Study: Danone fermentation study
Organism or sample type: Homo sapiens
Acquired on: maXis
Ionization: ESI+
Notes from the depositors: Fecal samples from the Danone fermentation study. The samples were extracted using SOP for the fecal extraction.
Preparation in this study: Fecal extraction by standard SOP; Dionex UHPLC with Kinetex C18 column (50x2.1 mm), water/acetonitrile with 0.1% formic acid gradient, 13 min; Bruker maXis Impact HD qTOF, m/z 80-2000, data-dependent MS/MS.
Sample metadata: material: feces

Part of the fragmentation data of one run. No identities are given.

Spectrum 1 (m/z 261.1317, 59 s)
84.0435 / 11 | 85.0657 / 5 | 86.0924 / 4 | 88.0436 / 4 | 117.0589 / 5 | 125.0956 / 5 | 132.0953 / 4 | 143.1091 / 20 | 144.1099 / 5 | 171.0599 / 3 | 180.0916 / 18 | 187.0791 / 4 | 207.0529 / 3 | 208.9642 / 5 | 217.0808 / 9 | 219.0748 / 5 | 220.9243 / 5 | 225.0913 / 3 | 242.0274 / 3 | 242.0756 / 5 | 251.1827 / 5 | 261.1307 / 100

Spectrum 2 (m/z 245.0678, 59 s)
88.0366 / 9 | 127.0536 / 12 | 143.1078 / 15 | 155.0365 / 7 | 159.0324 / 11 | 162.0746 / 7 | 163.0264 / 10 | 165.0422 / 9 | 173.0463 / 9 | 177.0415 / 7 | 180.0663 / 11 | 181.0505 / 15 | 195.9932 / 8 | 198.9848 / 9 | 199.0651 / 14 | 201.0712 / 9 | 204.9339 / 8 | 209.0650 / 12 | 217.0751 / 100 | 223.0505 / 8 | 235.0846 / 26 | 237.0801 / 7

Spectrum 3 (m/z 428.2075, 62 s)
105.0320 / 9 | 114.0909 / 100 | 115.0931 / 15 | 120.1451 / 8 | 149.0614 / 16 | 150.0621 / 7 | 156.9538 / 7 | 204.9992 / 7 | 215.0479 / 7 | 226.0254 / 9 | 233.9733 / 7 | 244.0494 / 9 | 268.0249 / 7 | 297.0329 / 7 | 309.0594 / 7 | 314.0318 / 10 | 356.8354 / 9 | 369.1494 / 8 | 371.1280 / 10 | 378.9341 / 11 | 380.1503 / 14 | 426.1032 / 10

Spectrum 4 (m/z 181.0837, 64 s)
95.0499 / 7 | 97.9685 / 15 | 105.0345 / 5 | 113.9624 / 17 | 118.9429 / 12 | 121.1040 / 7 | 126.0331 / 10 | 129.9792 / 5 | 131.9790 / 25 | 134.0314 / 12 | 139.9805 / 5 | 140.9505 / 7 | 149.0462 / 7 | 151.1075 / 11 | 159.9707 / 16 | 162.0858 / 11 | 165.0898 / 7 | 172.9531 / 9 | 181.0853 / 100

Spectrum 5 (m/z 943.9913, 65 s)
337.1145 / 23 | 379.0225 / 11 | 389.8666 / 7 | 393.2792 / 10 | 395.0168 / 10 | 443.9315 / 7 | 469.0740 / 8 | 505.0126 / 7 | 531.9351 / 8 | 570.8793 / 8 | 592.8615 / 7 | 622.4514 / 7 | 656.9744 / 7 | 667.0721 / 9 | 697.8958 / 9 | 707.3248 / 10 | 748.1025 / 9 | 751.8054 / 11 | 753.6797 / 7 | 770.9777 / 7 | 822.4387 / 7 | 943.9879 / 100

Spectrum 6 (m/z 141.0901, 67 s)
97.0649 / 100 | 113.9634 / 6 | 116.9668 / 8 | 117.9666 / 6 | 122.0592 / 5 | 126.0450 / 7 | 131.9742 / 12 | 132.9246 / 6

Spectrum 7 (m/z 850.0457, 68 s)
182.9866 / 5 | 245.9451 / 7 | 287.1069 / 5 | 319.9336 / 6 | 322.9238 / 5 | 339.9339 / 5 | 359.9473 / 11 | 489.9824 / 4 | 540.6891 / 4 | 543.9572 / 14 | 565.0284 / 5 | 583.9722 / 7 | 636.8649 / 4 | 655.9589 / 5 | 675.9758 / 11 | 694.0015 / 7 | 807.8274 / 9 | 807.8811 / 10 | 807.9996 / 100 | 808.9896 / 19 | 809.9987 / 6 | 850.0450 / 40

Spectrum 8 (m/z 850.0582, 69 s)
210.9191 / 3 | 245.9396 / 6 | 246.9322 / 4 | 299.9352 / 4 | 317.9390 / 6 | 319.9390 / 5 | 350.9249 / 3 | 388.9914 / 4 | 425.1581 / 3 | 431.9571 / 3 | 451.9539 / 10 | 563.9601 / 7 | 584.9572 / 3 | 597.4250 / 3 | 602.8469 / 3 | 655.9752 / 3 | 675.9830 / 16 | 693.9977 / 8 | 735.5990 / 4 | 807.8808 / 4 | 808.0016 / 100 | 809.0034 / 18

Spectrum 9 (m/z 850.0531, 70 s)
175.9888 / 5 | 227.9580 / 3 | 235.9909 / 3 | 245.9377 / 9 | 246.9145 / 4 | 248.9140 / 4 | 319.9389 / 6 | 339.9496 / 5 | 523.9535 / 3 | 543.9600 / 10 | 563.9659 / 4 | 563.9960 / 4 | 583.9821 / 3 | 655.9775 / 5 | 675.9694 / 7 | 695.0072 / 3 | 742.5646 / 3 | 807.8995 / 6 | 808.0002 / 100 | 809.0033 / 19 | 809.9932 / 6 | 850.0454 / 37

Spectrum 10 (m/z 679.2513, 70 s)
93.0706 / 6 | 150.0662 / 4 | 208.9742 / 5 | 243.9443 / 6 | 266.9159 / 6 | 267.0564 / 5 | 313.0868 / 6 | 316.9913 / 4 | 337.0397 / 5 | 337.1002 / 38 | 338.1075 / 29 | 339.1027 / 8 | 365.1350 / 100 | 366.1469 / 10 | 534.5240 / 6 | 553.9254 / 5 | 578.0526 / 5 | 597.9415 / 11 | 599.9482 / 7 | 601.0740 / 4 | 640.0052 / 6 | 648.0552 / 5

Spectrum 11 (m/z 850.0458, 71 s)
245.9435 / 2 | 357.9449 / 2 | 359.9373 / 2 | 429.9648 / 2 | 431.9483 / 3 | 471.9642 / 3 | 543.9606 / 2 | 544.8622 / 2 | 675.9779 / 13 | 676.9844 / 4 | 692.5859 / 2 | 693.9329 / 2 | 693.9947 / 3 | 807.7902 / 2 | 807.9988 / 100 | 808.8288 / 2 | 808.9393 / 2 | 809.0085 / 15 | 810.0059 / 4 | 850.0472 / 42

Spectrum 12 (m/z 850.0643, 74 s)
175.9933 / 3 | 205.0494 / 3 | 215.9761 / 2 | 245.9352 / 9 | 337.0956 / 3 | 359.9398 / 3 | 451.9733 / 3 | 513.9904 / 3 | 523.9612 / 2 | 543.9581 / 4 | 561.9727 / 2 | 563.9645 / 8 | 577.9641 / 3 | 638.0605 / 2 | 655.9527 / 2 | 675.9860 / 12 | 693.9902 / 6 | 806.8787 / 2 | 807.9230 / 6 | 808.0024 / 100 | 809.0047 / 15 | 850.0566 / 35

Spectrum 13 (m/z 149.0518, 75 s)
81.0712 / 5 | 84.9591 / 7 | 99.0006 / 19 | 105.0336 / 100 | 125.0313 / 8 | 132.0013 / 5

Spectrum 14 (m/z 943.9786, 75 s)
129.0497 / 84 | 163.0495 / 76 | 310.0810 / 63 | 337.0872 / 92 | 353.1500 / 61 | 432.9847 / 71 | 484.9702 / 89 | 488.8232 / 61 | 499.3030 / 74 | 562.8779 / 58 | 569.0023 / 63 | 630.6091 / 61 | 676.1272 / 61 | 677.9991 / 68 | 682.9247 / 63 | 689.7572 / 100 | 720.2839 / 79 | 723.7906 / 87 | 736.9648 / 66 | 768.0187 / 76 | 789.9899 / 58 | 814.7730 / 58

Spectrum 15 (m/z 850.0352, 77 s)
245.9299 / 4 | 249.1640 / 3 | 299.9229 / 4 | 316.2768 / 3 | 319.9426 / 3 | 339.9510 / 3 | 359.9407 / 5 | 375.1147 / 2 | 407.7098 / 3 | 431.9459 / 3 | 451.9673 / 4 | 563.9766 / 4 | 583.9783 / 3 | 669.6786 / 3 | 675.9808 / 13 | 807.1143 / 3 | 807.9094 / 4 | 808.0014 / 100 | 808.8511 / 3 | 808.9963 / 19 | 810.0196 / 8 | 850.0432 / 36

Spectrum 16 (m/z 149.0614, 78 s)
97.0682 / 2 | 104.0079 / 1 | 105.0335 / 25 | 106.0351 / 1 | 132.0031 / 2 | 139.9784 / 2 | 140.9495 / 2 | 144.0405 / 2 | 149.0598 / 100

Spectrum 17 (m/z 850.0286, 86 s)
245.9399 / 2 | 246.9227 / 6 | 247.9124 / 3 | 312.9547 / 2 | 319.9310 / 4 | 360.9629 / 3 | 404.8895 / 2 | 480.0078 / 2 | 484.1443 / 3 | 523.9487 / 4 | 544.9863 / 3 | 563.9734 / 3 | 583.9820 / 4 | 655.9786 / 5 | 675.9796 / 9 | 693.9961 / 5 | 695.9880 / 6 | 743.5068 / 3 | 772.1434 / 3 | 807.8113 / 4 | 807.9984 / 100 | 809.0114 / 15

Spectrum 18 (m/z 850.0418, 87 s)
105.0350 / 2 | 175.9926 / 3 | 185.9479 / 3 | 245.9307 / 3 | 246.9189 / 3 | 299.9318 / 6 | 319.9340 / 2 | 320.9226 / 4 | 354.0068 / 3 | 431.9525 / 3 | 471.9696 / 3 | 541.9738 / 2 | 543.9581 / 6 | 563.9741 / 8 | 675.9771 / 12 | 676.9790 / 5 | 693.9802 / 3 | 696.0012 / 5 | 807.9980 / 100 | 809.0053 / 19 | 810.0085 / 5 | 850.0508 / 17

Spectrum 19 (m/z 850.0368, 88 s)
228.9098 / 3 | 245.9361 / 6 | 246.9226 / 2 | 248.9234 / 4 | 257.9499 / 2 | 299.9235 / 2 | 333.8981 / 3 | 334.0898 / 3 | 431.9535 / 4 | 445.1139 / 2 | 543.9664 / 3 | 564.9769 / 4 | 583.9682 / 3 | 598.9089 / 3 | 655.9800 / 7 | 664.1190 / 3 | 675.9777 / 10 | 683.4570 / 2 | 693.1995 / 3 | 808.0009 / 100 | 809.0009 / 17 | 809.9980 / 5

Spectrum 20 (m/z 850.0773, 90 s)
181.0808 / 3 | 230.9255 / 2 | 245.0117 / 3 | 256.9723 / 2 | 299.9163 / 4 | 318.9221 / 2 | 359.9466 / 4 | 543.9689 / 3 | 561.9741 / 2 | 563.9688 / 4 | 655.9740 / 2 | 675.9765 / 7 | 693.9804 / 3 | 695.9487 / 2 | 710.6006 / 2 | 748.0224 / 3 | 778.9656 / 3 | 807.9171 / 8 | 808.0023 / 100 | 808.9317 / 3 | 808.9959 / 17 | 810.0125 / 5

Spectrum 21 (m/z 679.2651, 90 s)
150.0556 / 4 | 265.8083 / 3 | 291.0876 / 4 | 291.2314 / 4 | 298.9467 / 4 | 331.7331 / 3 | 337.0573 / 5 | 337.1062 / 69 | 338.1085 / 24 | 344.7500 / 3 | 363.1010 / 4 | 365.1369 / 100 | 366.1401 / 42 | 367.1388 / 6 | 369.8428 / 3 | 394.8495 / 4 | 443.9949 / 4 | 475.0986 / 3 | 531.5127 / 5 | 564.2208 / 5 | 597.9415 / 11 | 660.8790 / 4

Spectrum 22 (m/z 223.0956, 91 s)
85.0270 / 7 | 96.0859 / 10 | 106.0366 / 8 | 113.9643 / 7 | 120.9893 / 8 | 121.0265 / 12 | 121.1057 / 7 | 133.0206 / 6 | 152.0739 / 6 | 152.9488 / 6 | 153.0472 / 8 | 158.9116 / 6 | 174.1057 / 6 | 185.0034 / 8 | 188.0972 / 8 | 196.1706 / 7 | 201.0765 / 9 | 205.1048 / 8 | 206.0793 / 7 | 206.1501 / 10 | 213.0834 / 8 | 223.0946 / 100

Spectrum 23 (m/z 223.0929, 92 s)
105.0331 / 6 | 108.0876 / 4 | 111.0722 / 4 | 113.0980 / 5 | 115.9792 / 5 | 132.9649 / 5 | 141.1139 / 7 | 159.0482 / 5 | 159.9676 / 4 | 167.0713 / 7 | 182.9827 / 4 | 183.1301 / 6 | 187.0746 / 5 | 197.1517 / 6 | 198.1349 / 9 | 202.0442 / 5 | 204.9799 / 4 | 207.1458 / 5 | 216.0524 / 4 | 218.0203 / 6 | 219.0246 / 4 | 223.0933 / 100

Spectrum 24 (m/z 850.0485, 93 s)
136.0688 / 3 | 163.9743 / 3 | 175.9867 / 5 | 244.9288 / 4 | 245.9393 / 4 | 246.9170 / 5 | 247.9354 / 4 | 263.9462 / 4 | 317.9394 / 4 | 319.9393 / 4 | 442.0037 / 3 | 563.9708 / 3 | 583.9681 / 6 | 635.9481 / 3 | 675.9818 / 7 | 676.9982 / 4 | 807.9998 / 100 | 808.9041 / 3 | 809.0066 / 13 | 809.0654 / 3 | 810.0141 / 4 | 850.0504 / 25

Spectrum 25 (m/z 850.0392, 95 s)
154.9921 / 2 | 212.9173 / 5 | 245.9279 / 4 | 247.0089 / 3 | 266.9307 / 6 | 340.9345 / 3 | 357.9515 / 3 | 359.9505 / 3 | 427.1370 / 3 | 463.1259 / 2 | 467.1826 / 3 | 506.4258 / 2 | 543.9637 / 3 | 563.9593 / 4 | 624.8668 / 3 | 675.9846 / 14 | 693.9934 / 3 | 807.8784 / 4 | 808.0040 / 100 | 808.1241 / 3 | 809.0007 / 15 | 810.0770 / 3

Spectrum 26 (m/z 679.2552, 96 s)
132.0439 / 4 | 139.0363 / 5 | 201.0235 / 4 | 220.0175 / 4 | 258.0824 / 4 | 262.9381 / 4 | 337.0505 / 8 | 337.1014 / 66 | 338.1059 / 8 | 360.8558 / 4 | 365.1346 / 100 | 366.1432 / 20 | 367.1394 / 4 | 469.0702 / 5 | 506.7721 / 6 | 597.9343 / 12 | 599.9551 / 4 | 602.0340 / 8 | 636.9000 / 4 | 637.5522 / 6 | 651.5563 / 4 | 658.1262 / 5

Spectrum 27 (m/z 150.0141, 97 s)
77.0389 / 12 | 89.0532 / 10 | 105.0328 / 100 | 106.0420 / 14 | 121.0292 / 13 | 123.0258 / 7 | 126.0447 / 15 | 146.0294 / 32 | 150.0156 / 9

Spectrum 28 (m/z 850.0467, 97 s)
223.0969 / 3 | 234.9687 / 4 | 245.9328 / 7 | 320.9444 / 2 | 322.0215 / 2 | 337.9408 / 5 | 441.8658 / 2 | 449.9589 / 3 | 543.9598 / 6 | 561.9803 / 3 | 563.9691 / 3 | 583.9784 / 3 | 656.9705 / 3 | 675.9747 / 10 | 696.2064 / 2 | 707.6388 / 3 | 721.5232 / 2 | 735.4228 / 2 | 807.9984 / 100 | 808.9999 / 20 | 809.9931 / 4 | 850.0445 / 51

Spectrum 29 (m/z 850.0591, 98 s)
185.9496 / 2 | 227.9557 / 2 | 247.9348 / 3 | 312.9322 / 3 | 357.9678 / 2 | 359.9505 / 4 | 451.9508 / 5 | 466.9923 / 3 | 495.9380 / 2 | 543.9671 / 4 | 544.0040 / 3 | 563.9598 / 6 | 655.9799 / 4 | 656.9994 / 2 | 675.9789 / 10 | 676.9687 / 3 | 806.6576 / 3 | 807.9988 / 100 | 808.6090 / 3 | 808.6537 / 3 | 809.0002 / 17 | 810.0300 / 3

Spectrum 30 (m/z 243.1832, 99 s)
84.0789 / 11 | 99.0515 / 5 | 102.0905 / 5 | 103.0827 / 5 | 103.0959 / 4 | 105.0325 / 5 | 111.0481 / 5 | 113.9653 / 7 | 114.0578 / 7 | 123.1126 / 16 | 128.1091 / 5 | 144.0891 / 7 | 147.1146 / 4 | 166.1220 / 5 | 171.0612 / 4 | 185.1323 / 4 | 205.0361 / 5 | 207.0488 / 5 | 219.0521 / 4 | 225.1893 / 6 | 238.2485 / 6 | 243.1837 / 100
